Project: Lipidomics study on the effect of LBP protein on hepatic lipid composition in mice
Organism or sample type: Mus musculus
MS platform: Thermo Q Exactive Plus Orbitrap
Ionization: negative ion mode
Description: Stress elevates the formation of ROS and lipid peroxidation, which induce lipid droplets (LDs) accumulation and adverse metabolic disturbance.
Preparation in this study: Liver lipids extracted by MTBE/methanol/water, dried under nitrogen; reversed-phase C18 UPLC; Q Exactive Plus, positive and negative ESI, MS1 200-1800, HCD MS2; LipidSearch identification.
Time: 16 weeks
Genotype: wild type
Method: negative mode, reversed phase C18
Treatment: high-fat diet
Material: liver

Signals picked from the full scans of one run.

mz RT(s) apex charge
876.818 1240 2.4e5 -
798.808 1240 2.2e5 -
770.861 1240 1.2e5 -
776.813 1240 1.1e5 -
986.789 1240 1.0e5 -
915.794 1240 1.0e5 -
364.936 1240 1.0e5 -
494.614 1240 9.9e4 -
492.614 1240 8.9e4 -
1138.742 1240 8.8e4 -
896.810 1240 8.7e4 -
742.846 1240 8.5e4 -
264.933 1240 8.1e4 -
763.841 1240 8.0e4 -
265.949 1240 7.9e4 -
848.807 1240 7.8e4 -
892.794 1240 6.7e4 -
762.844 1240 6.6e4 -
951.794 1240 5.8e4 -
954.761 1240 5.5e4 -
983.783 1240 5.3e4 -
744.859 1240 5.1e4 -
676.875 1240 5.0e4 -
332.920 1241 2.0e5 -
866.796 1241 1.9e5 -
760.837 1241 1.4e5 -
515.893 1241 1.1e5 -
504.862 1241 9.9e4 -
844.799 1241 9.1e4 -
882.771 1241 8.6e4 -
755.853 1241 8.4e4 -
301.541 1241 8.1e4 -
538.880 1241 7.9e4 -
343.993 1241 7.0e4 -
964.795 1241 6.5e4 -
1142.748 1241 6.4e4 -
838.782 1241 6.0e4 -
496.946 1241 6.0e4 -
988.792 1241 5.1e4 -
322.902 1242 2.0e5 -
458.878 1242 1.8e5 -
886.774 1242 9.6e4 -
756.818 1242 9.4e4 -
620.842 1242 8.9e4 -
688.831 1242 8.4e4 -
928.766 1242 7.4e4 -
980.776 1242 6.8e4 -
822.804 1242 6.3e4 -
950.758 1242 6.0e4 -
484.867 1242 5.9e4 -
840.781 1242 5.6e4 -
695.854 1242 5.5e4 -
491.615 1242 4.8e4 -
870.799 1244 2.3e5 -
594.852 1244 1.6e5 -
624.864 1244 1.2e5 -
708.824 1244 1.2e5 -
1006.774 1244 9.7e4 -
606.869 1244 7.0e4 -
460.880 1244 4.3e4 -
430.925 1245 2.8e5 -
390.889 1245 2.2e5 -
730.820 1245 2.0e5 -
651.868 1245 1.2e5 1
552.855 1245 9.6e4 -
404.926 1245 9.1e4 -
608.888 1245 7.0e4 -
868.793 1245 6.6e4 -
499.914 1245 6.1e4 -
944.744 1245 6.1e4 -
916.794 1245 5.4e4 -
470.892 1245 4.9e4 -
474.850 1245 4.9e4 -
270.214 1245 4.7e4 -
526.864 1246 1.4e5 -
860.774 1246 7.9e4 -
295.953 1246 7.5e4 -
746.796 1246 6.4e4 -
682.811 1248 1.6e5 -
750.799 1248 1.3e5 -
796.794 1248 1.1e5 -
546.836 1248 9.8e4 -
520.832 1248 9.7e4 -
324.906 1248 7.8e4 -
600.852 1248 7.8e4 -
808.766 1248 6.9e4 -
668.839 1248 6.1e4 -
814.785 1248 6.0e4 -
876.752 1248 5.9e4 -
854.761 1248 5.2e4 -
736.827 1248 5.1e4 -
932.770 1248 4.8e4 -
313.200 1248 3.9e4 -
336.857 1249 3.3e5 -
472.831 1249 2.9e5 -
540.818 1249 2.3e5 -
390.868 1249 2.2e5 -
384.859 1249 2.0e5 -
608.806 1249 1.7e5 -
392.893 1249 1.5e5 -
